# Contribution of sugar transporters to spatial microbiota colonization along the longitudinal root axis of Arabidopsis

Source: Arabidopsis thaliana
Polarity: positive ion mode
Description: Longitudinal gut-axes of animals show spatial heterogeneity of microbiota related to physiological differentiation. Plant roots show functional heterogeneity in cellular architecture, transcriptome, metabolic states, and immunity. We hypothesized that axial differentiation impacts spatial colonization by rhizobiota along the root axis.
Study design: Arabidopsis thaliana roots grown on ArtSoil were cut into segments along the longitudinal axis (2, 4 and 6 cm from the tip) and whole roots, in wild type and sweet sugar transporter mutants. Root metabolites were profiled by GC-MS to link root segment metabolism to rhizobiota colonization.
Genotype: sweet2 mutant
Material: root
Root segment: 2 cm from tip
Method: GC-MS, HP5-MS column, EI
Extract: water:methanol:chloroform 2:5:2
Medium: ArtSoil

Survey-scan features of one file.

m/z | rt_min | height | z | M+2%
81.0 | 11.46 | 1.6e3 | - | -
151.0 | 11.46 | 1.6e3 | - | -
91.0 | 11.46 | 2.5e3 | - | -
205.0 | 11.46 | 1.8e3 | - | -
145.0 | 11.46 | 1.2e3 | - | -
87.9 | 11.46 | 1.1e3 | - | -
107.9 | 11.47 | 1.0e3 | - | -
233.0 | 11.47 | 9.9e2 | - | -
243.1 | 11.47 | 2.4e3 | 1 | -
245.1 | 11.48 | 1.0e3 | - | -
62.9 | 11.50 | 1.1e3 | - | -
112.0 | 11.50 | 1.0e3 | - | -
211.0 | 11.51 | 1.9e3 | - | -
327.0 | 11.51 | 2.0e3 | - | -
232.0 | 11.52 | 1.3e3 | - | -
205.0 | 11.52 | 1.9e3 | - | -
220.0 | 11.52 | 1.7e3 | - | -
292.1 | 11.53 | 3.3e3 | 1 | 19
447.1 | 11.53 | 1.1e3 | - | -
83.1 | 11.53 | 3.9e3 | - | -
217.1 | 11.54 | 2.1e3 | - | -
317.1 | 11.54 | 1.4e3 | 1 | -
143.0 | 11.54 | 1.4e3 | - | -
160.0 | 11.54 | 1.2e3 | - | -
231.0 | 11.54 | 2.0e3 | - | -
201.0 | 11.54 | 1.2e3 | 1 | -
220.1 | 11.60 | 2.4e3 | - | -
218.0 | 11.60 | 2.3e3 | - | -
243.2 | 11.61 | 3.8e3 | 1 | -
281.0 | 11.62 | 5.1e3 | 1 | 18
208.0 | 11.62 | 4.7e3 | - | -
205.0 | 11.62 | 1.4e3 | - | -
265.0 | 11.62 | 1.1e3 | 1 | -
295.1 | 11.62 | 8.7e3 | 1 | 22
355.1 | 11.62 | 5.2e3 | - | -
267.0 | 11.62 | 3.3e3 | - | -
324.9 | 11.62 | 2.6e3 | 1 | -
356.0 | 11.62 | 2.4e3 | - | -
357.0 | 11.62 | 1.4e3 | 1 | -
269.0 | 11.62 | 1.2e3 | - | -
429.0 | 11.62 | 1.0e3 | 1 | -
279.0 | 11.62 | 1.0e3 | - | -
341.0 | 11.63 | 6.8e3 | 1 | 27
267.9 | 11.63 | 1.2e3 | - | -
209.0 | 11.63 | 2.8e3 | - | -
219.1 | 11.63 | 2.9e3 | - | -
159.0 | 11.65 | 2.2e3 | - | -
143.0 | 11.65 | 1.4e3 | - | -
199.0 | 11.65 | 1.2e3 | - | -
83.0 | 11.65 | 3.6e3 | - | -
215.1 | 11.65 | 1.6e3 | - | -
125.0 | 11.65 | 1.2e3 | - | -
218.0 | 11.68 | 2.2e3 | - | -
244.1 | 11.68 | 1.3e3 | - | -
217.1 | 11.69 | 6.8e3 | - | -
292.1 | 11.69 | 1.5e3 | 1 | 20
220.0 | 11.69 | 1.0e3 | - | -
205.0 | 11.70 | 1.5e3 | - | -
204.0 | 11.71 | 3.4e3 | - | -
160.0 | 11.71 | 1.2e3 | - | -
153.0 | 11.72 | 9.8e2 | - | -
383.2 | 11.72 | 3.2e3 | 1 | 12
83.0 | 11.72 | 2.9e3 | - | -
116.0 | 11.72 | 1.8e3 | - | -
317.0 | 11.73 | 1.0e3 | - | -
169.1 | 11.73 | 3.5e3 | - | -
201.0 | 11.73 | 2.1e3 | - | -
247.1 | 11.74 | 1.2e3 | 1 | -
157.0 | 11.74 | 1.0e3 | - | -
156.0 | 11.75 | 1.6e3 | - | -
197.9 | 11.75 | 1.4e3 | - | -
129.0 | 11.76 | 2.6e3 | - | -
257.0 | 11.76 | 1.2e3 | 1 | -
155.0 | 11.76 | 1.1e3 | - | -
263.1 | 11.76 | 1.0e3 | - | -
185.0 | 11.77 | 1.2e3 | - | -
130.0 | 11.78 | 8.8e3 | - | -
224.0 | 11.78 | 2.7e3 | - | -
82.0 | 11.78 | 1.3e3 | - | -
70.0 | 11.78 | 5.2e3 | - | -
110.0 | 11.78 | 5.0e3 | - | -
259.0 | 11.78 | 1.1e3 | 1 | -
437.1 | 11.78 | 1.1e3 | 1 | -
328.0 | 11.78 | 1.0e3 | - | -
225.0 | 11.78 | 1.0e3 | - | -
279.0 | 11.78 | 9.9e2 | - | -
142.0 | 11.78 | 9.6e2 | - | -
221.0 | 11.79 | 1.4e3 | - | -
184.0 | 11.79 | 4.4e3 | - | -
299.1 | 11.79 | 3.5e3 | 1 | 18
106.0 | 11.79 | 2.2e3 | - | -
114.0 | 11.79 | 2.0e3 | - | -
315.0 | 11.79 | 1.3e3 | 1 | -
105.0 | 11.79 | 5.8e3 | - | -
134.0 | 11.80 | 6.7e3 | - | -
102.0 | 11.80 | 3.2e3 | - | -
100.0 | 11.80 | 2.3e3 | - | -
144.0 | 11.80 | 1.7e3 | - | -
132.0 | 11.80 | 5.7e3 | - | -
103.0 | 11.80 | 5.6e3 | - | -
104.0 | 11.80 | 3.3e3 | - | -
116.0 | 11.80 | 2.6e3 | - | -
118.0 | 11.80 | 2.3e3 | - | -
92.0 | 11.80 | 1.3e3 | - | -
91.0 | 11.80 | 6.9e3 | - | -
250.1 | 11.80 | 6.2e3 | 1 | -
146.1 | 11.80 | 6.2e3 | - | -
84.0 | 11.80 | 5.9e3 | - | -
83.0 | 11.81 | 2.1e3 | - | -
65.0 | 11.81 | 1.6e3 | - | -
187.0 | 11.81 | 1.5e3 | - | -
145.0 | 11.81 | 1.1e3 | - | -
153.1 | 11.81 | 2.3e3 | - | -
159.0 | 11.81 | 1.5e3 | - | -
227.0 | 11.81 | 1.1e3 | - | -
243.0 | 11.81 | 1.2e3 | - | -
199.0 | 11.81 | 9.9e2 | - | -
369.1 | 11.82 | 1.2e3 | 1 | -
272.1 | 11.82 | 1.6e3 | - | -
332.1 | 11.86 | 1.4e3 | - | -
98.0 | 11.87 | 9.6e2 | - | -
85.0 | 11.88 | 2.3e3 | - | -
71.1 | 11.88 | 3.2e3 | - | -
159.1 | 11.92 | 4.6e3 | 1 | 18
116.0 | 11.92 | 4.5e3 | - | -
143.0 | 11.92 | 1.4e3 | - | -
218.0 | 11.92 | 1.4e3 | - | -
191.0 | 11.93 | 4.1e3 | 1 | -
231.1 | 11.93 | 3.1e3 | - | -
176.9 | 11.93 | 1.3e3 | - | -
188.9 | 11.93 | 1.1e3 | - | -
232.0 | 11.93 | 1.1e3 | - | -
423.1 | 11.93 | 9.8e2 | 1 | -
234.1 | 11.93 | 8.0e3 | 1 | 10
118.0 | 11.93 | 2.6e3 | - | -
333.0 | 11.93 | 1.1e3 | - | -
157.0 | 11.93 | 1.9e3 | - | -
233.0 | 11.93 | 1.3e3 | - | -
141.0 | 11.93 | 1.0e3 | - | -
221.0 | 11.94 | 1.7e3 | - | -
393.1 | 11.94 | 1.4e3 | - | -
175.0 | 11.95 | 1.0e3 | - | -
66.9 | 11.97 | 1.9e3 | - | -
125.0 | 11.97 | 1.2e3 | - | -
155.0 | 11.97 | 2.4e3 | - | -
173.0 | 11.97 | 1.1e3 | - | -
363.1 | 11.98 | 1.2e3 | 1 | -
227.1 | 11.99 | 2.8e3 | - | -
344.1 | 11.99 | 2.2e3 | - | -
211.0 | 11.99 | 1.9e3 | - | -
301.0 | 11.99 | 1.4e3 | 1 | -
154.0 | 11.99 | 1.2e3 | - | -
217.0 | 12.01 | 2.8e3 | - | -
158.0 | 12.02 | 1.5e3 | - | -
157.0 | 12.03 | 3.9e3 | - | -
327.1 | 12.04 | 4.3e3 | - | -
254.0 | 12.04 | 2.7e3 | - | -
179.0 | 12.04 | 1.7e3 | - | -
328.0 | 12.04 | 1.6e3 | - | -
267.0 | 12.04 | 1.4e3 | - | -
346.0 | 12.04 | 1.2e3 | - | -
244.0 | 12.06 | 1.4e3 | - | -
295.1 | 12.07 | 2.5e3 | 1 | 13
310.1 | 12.07 | 1.9e3 | - | -
217.0 | 12.08 | 2.4e3 | - | -
159.0 | 12.12 | 1.2e3 | - | -
266.0 | 12.12 | 1.0e3 | - | -
142.0 | 12.13 | 2.5e3 | - | -
66.9 | 12.15 | 1.8e3 | - | -
203.0 | 12.16 | 1.1e3 | - | -
174.0 | 12.17 | 1.1e3 | - | -
219.0 | 12.17 | 9.7e2 | - | -
230.1 | 12.17 | 8.0e3 | 1 | 13
84.0 | 12.17 | 6.0e3 | - | -
204.0 | 12.17 | 2.6e3 | - | -
114.0 | 12.17 | 1.3e3 | - | -
129.0 | 12.17 | 5.7e3 | - | -
348.1 | 12.17 | 5.4e3 | 1 | -
100.0 | 12.17 | 4.1e3 | - | -
258.1 | 12.17 | 2.5e3 | 1 | 16
363.1 | 12.17 | 2.3e3 | 1 | 21
221.0 | 12.17 | 2.0e3 | 1 | -
218.0 | 12.18 | 3.2e3 | - | -
255.0 | 12.18 | 1.5e3 | 1 | -
140.0 | 12.18 | 1.4e3 | - | -
320.1 | 12.18 | 1.1e3 | - | -
205.0 | 12.18 | 1.2e3 | - | -
217.1 | 12.19 | 2.2e3 | - | -
267.0 | 12.23 | 4.5e3 | 1 | 23
223.1 | 12.23 | 3.7e3 | - | -
262.1 | 12.23 | 3.6e3 | - | -
193.0 | 12.23 | 3.1e3 | 1 | -
282.0 | 12.23 | 1.5e3 | - | -
224.0 | 12.23 | 1.2e3 | - | -
263.1 | 12.23 | 1.2e3 | - | -
129.0 | 12.25 | 2.2e3 | - | -
116.0 | 12.25 | 2.2e3 | - | -
217.0 | 12.25 | 2.5e3 | - | -
218.1 | 12.27 | 4.5e3 | - | -
192.1 | 12.27 | 3.3e3 | - | -
219.0 | 12.27 | 1.3e3 | - | -
66.9 | 12.31 | 1.7e3 | - | -
190.0 | 12.33 | 1.0e3 | - | -
188.1 | 12.33 | 5.8e3 | - | -
216.1 | 12.33 | 3.0e3 | - | -
189.0 | 12.33 | 1.6e3 | - | -
231.0 | 12.33 | 1.6e3 | - | -
114.0 | 12.33 | 1.2e3 | - | -
217.0 | 12.33 | 2.1e3 | - | -
218.0 | 12.33 | 1.5e3 | - | -
303.1 | 12.33 | 1.5e3 | - | -
141.0 | 12.33 | 1.3e3 | - | -
172.0 | 12.33 | 1.2e3 | - | -
202.0 | 12.33 | 9.9e2 | - | -
204.0 | 12.34 | 1.1e3 | - | -
213.0 | 12.34 | 1.1e3 | - | -
86.0 | 12.34 | 2.1e3 | - | -
333.0 | 12.34 | 9.9e2 | - | -
174.1 | 12.35 | 7.7e3 | - | -
175.1 | 12.35 | 2.0e3 | - | -
286.1 | 12.35 | 1.0e3 | - | -
197.0 | 12.35 | 1.6e3 | - | -
378.1 | 12.36 | 9.9e2 | - | -
84.0 | 12.36 | 2.1e3 | - | -
397.2 | 12.37 | 4.9e3 | 1 | 19
377.1 | 12.37 | 4.4e3 | - | -
110.0 | 12.37 | 1.7e3 | - | -
66.9 | 12.38 | 2.0e3 | - | -
226.1 | 12.38 | 1.3e3 | - | -
132.0 | 12.38 | 8.0e3 | - | -
129.0 | 12.38 | 6.0e3 | - | -
145.0 | 12.38 | 3.7e3 | - | -
187.0 | 12.38 | 9.6e2 | - | -
201.0 | 12.39 | 1.4e3 | - | -
95.0 | 12.39 | 1.4e3 | - | -
83.0 | 12.39 | 1.3e3 | - | -
81.0 | 12.39 | 1.3e3 | - | -
98.0 | 12.39 | 1.1e3 | - | -
214.1 | 12.44 | 1.5e3 | - | -
323.1 | 12.44 | 1.5e3 | 1 | -
189.0 | 12.46 | 1.2e3 | - | -
223.0 | 12.46 | 1.0e3 | - | -
295.0 | 12.46 | 9.6e2 | - | -
340.9 | 12.47 | 1.8e3 | - | -
326.9 | 12.47 | 1.9e3 | - | -
221.0 | 12.48 | 5.1e3 | - | -
271.0 | 12.48 | 1.5e3 | - | -
282.9 | 12.48 | 9.6e2 | - | -
282.0 | 12.49 | 1.9e3 | - | -
246.0 | 12.49 | 1.2e3 | - | -
415.0 | 12.49 | 1.3e3 | - | -
403.0 | 12.49 | 1.0e3 | - | -
281.0 | 12.49 | 4.8e3 | - | -
266.9 | 12.49 | 1.6e3 | - | -
222.0 | 12.49 | 1.5e3 | - | -
245.1 | 12.50 | 5.6e3 | - | -
401.0 | 12.50 | 2.6e3 | - | -
401.9 | 12.50 | 1.2e3 | - | -
231.1 | 12.50 | 1.7e3 | - | -
205.0 | 12.50 | 1.4e3 | - | -
178.9 | 12.55 | 1.0e3 | - | -
155.9 | 12.61 | 1.3e3 | - | -
66.9 | 12.62 | 2.5e3 | - | -
275.1 | 12.63 | 1.1e3 | - | -
217.1 | 12.64 | 7.0e3 | - | -
204.0 | 12.64 | 1.7e3 | - | -
245.1 | 12.65 | 3.2e3 | - | -
205.0 | 12.65 | 1.2e3 | - | -
333.1 | 12.65 | 1.5e3 | 1 | -
189.0 | 12.66 | 2.5e3 | - | -
128.0 | 12.66 | 2.1e3 | - | -
232.1 | 12.66 | 4.6e3 | - | -
202.0 | 12.66 | 4.1e3 | - | -
115.0 | 12.66 | 3.3e3 | - | -
142.0 | 12.66 | 2.6e3 | - | -
188.0 | 12.66 | 8.8e3 | - | -
74.0 | 12.66 | 6.6e3 | - | -
100.0 | 12.66 | 4.7e3 | - | -
218.1 | 12.66 | 4.2e3 | - | -
118.0 | 12.66 | 2.6e3 | - | -
258.1 | 12.66 | 2.6e3 | 1 | 27
213.1 | 12.66 | 2.4e3 | - | -
102.0 | 12.66 | 1.8e3 | - | -
114.0 | 12.66 | 1.8e3 | - | -
172.0 | 12.66 | 1.2e3 | - | -
159.0 | 12.67 | 3.1e3 | - | -
190.0 | 12.67 | 2.3e3 | - | -
233.1 | 12.67 | 1.9e3 | - | -
408.2 | 12.67 | 1.9e3 | - | -
129.0 | 12.67 | 1.7e3 | - | -
143.0 | 12.67 | 1.7e3 | - | -
243.1 | 12.67 | 1.6e3 | - | -
219.0 | 12.67 | 1.5e3 | - | -
203.0 | 12.67 | 1.5e3 | - | -
216.0 | 12.67 | 1.3e3 | - | -
143.9 | 12.67 | 1.2e3 | - | -
335.0 | 12.67 | 1.1e3 | - | -
169.0 | 12.67 | 1.0e3 | - | -
215.0 | 12.67 | 1.7e3 | - | -
348.1 | 12.67 | 1.2e3 | - | -
246.1 | 12.67 | 2.1e3 | - | -
336.1 | 12.67 | 1.4e3 | 1 | -
271.0 | 12.68 | 4.8e3 | 1 | 17
305.1 | 12.68 | 2.2e3 | - | -
307.1 | 12.68 | 1.2e3 | - | -
221.0 | 12.69 | 2.1e3 | - | -
66.9 | 12.74 | 1.8e3 | - | -
174.1 | 12.74 | 2.4e3 | - | -
184.0 | 12.77 | 1.9e3 | - | -
85.0 | 12.79 | 1.9e3 | - | -
307.1 | 12.81 | 5.4e3 | 1 | -
205.0 | 12.81 | 2.3e3 | - | -
218.0 | 12.82 | 2.4e3 | - | -
66.9 | 12.82 | 1.6e3 | - | -
160.0 | 12.82 | 1.2e3 | - | -
219.0 | 12.82 | 1.0e3 | - | -
217.1 | 12.82 | 8.6e3 | - | -
189.0 | 12.82 | 2.8e3 | - | -
277.1 | 12.82 | 1.5e3 | 1 | 22
233.0 | 12.82 | 1.0e3 | - | -
187.0 | 12.83 | 2.5e3 | - | -
169.0 | 12.83 | 2.4e3 | 1 | -
139.0 | 12.83 | 1.5e3 | - | -
309.1 | 12.83 | 1.1e3 | - | -
303.1 | 12.83 | 1.5e3 | 1 | -
416.1 | 12.83 | 1.1e3 | - | -
238.9 | 12.83 | 1.0e3 | - | -
129.0 | 12.84 | 2.3e3 | - | -
204.0 | 12.84 | 3.3e3 | - | -
116.0 | 12.85 | 2.8e3 | - | -
83.0 | 12.85 | 3.2e3 | - | -
158.0 | 12.85 | 2.1e3 | - | -
230.0 | 12.85 | 1.0e3 | - | -
155.1 | 12.85 | 6.9e3 | - | -
84.0 | 12.85 | 3.3e3 | - | -
157.0 | 12.85 | 3.1e3 | - | -
90.0 | 12.85 | 2.9e3 | - | -
229.1 | 12.85 | 1.6e3 | - | -
66.8 | 12.86 | 1.6e3 | - | -
243.1 | 12.86 | 1.5e3 | - | -
220.0 | 12.86 | 1.1e3 | - | -
166.0 | 12.89 | 1.2e3 | - | -
268.0 | 12.90 | 5.3e3 | 1 | 18
199.1 | 12.90 | 4.3e3 | 1 | -
279.1 | 12.90 | 2.0e3 | - | -
110.0 | 12.90 | 1.4e3 | - | -
128.0 | 12.90 | 2.5e3 | - | -
171.0 | 12.91 | 1.0e3 | - | -
275.1 | 12.91 | 4.1e3 | - | -
145.0 | 12.91 | 2.2e3 | - | -
165.0 | 12.91 | 1.8e3 | - | -
261.1 | 12.91 | 1.8e3 | - | -
205.0 | 12.91 | 1.5e3 | - | -
306.1 | 12.91 | 1.2e3 | - | -
221.1 | 12.92 | 5.3e3 | - | -
129.0 | 12.92 | 3.9e3 | - | -
203.0 | 12.92 | 1.3e3 | - | -
222.0 | 12.92 | 1.4e3 | - | -
276.1 | 12.92 | 1.2e3 | - | -
89.0 | 12.95 | 2.2e3 | - | -
231.0 | 12.95 | 2.1e3 | - | -
348.1 | 12.95 | 1.5e3 | - | -
322.0 | 12.95 | 1.8e3 | - | -
190.0 | 12.95 | 1.6e3 | - | -
233.0 | 12.95 | 1.2e3 | - | -
124.0 | 12.95 | 1.2e3 | - | -
81.0 | 12.96 | 2.1e3 | - | -
109.0 | 12.96 | 1.6e3 | - | -
143.0 | 12.96 | 1.6e3 | - | -
138.0 | 12.96 | 1.5e3 | - | -
177.0 | 12.96 | 1.0e3 | - | -
189.0 | 12.96 | 6.1e3 | - | -
161.0 | 12.96 | 3.0e3 | - | -
123.1 | 12.96 | 2.9e3 | - | -
111.0 | 12.96 | 2.3e3 | - | -
259.0 | 12.96 | 1.9e3 | - | -
151.0 | 12.96 | 1.5e3 | - | -
125.0 | 12.96 | 1.3e3 | - | -
162.0 | 12.96 | 1.2e3 | - | -
323.1 | 12.96 | 1.0e3 | - | -
245.0 | 12.96 | 9.6e2 | - | -
321.1 | 12.96 | 5.0e3 | - | -
96.0 | 12.96 | 2.6e3 | - | -
179.1 | 12.96 | 2.6e3 | - | -
180.1 | 12.96 | 2.2e3 | - | -
82.0 | 12.96 | 1.8e3 | - | -
95.0 | 12.96 | 1.7e3 | - | -
274.0 | 12.96 | 1.6e3 | - | -
293.1 | 12.96 | 1.4e3 | - | -
234.0 | 12.96 | 1.3e3 | - | -
204.0 | 12.96 | 1.3e3 | - | -
466.2 | 12.96 | 1.1e3 | - | -
230.0 | 12.96 | 1.0e3 | - | -
394.1 | 12.96 | 1.0e3 | 1 | -
84.1 | 12.97 | 4.3e3 | - | -
83.1 | 12.97 | 3.1e3 | - | -
137.1 | 12.97 | 2.8e3 | - | -
66.9 | 12.97 | 1.9e3 | - | -
306.0 | 12.97 | 1.4e3 | - | -
226.9 | 12.97 | 1.0e3 | - | -
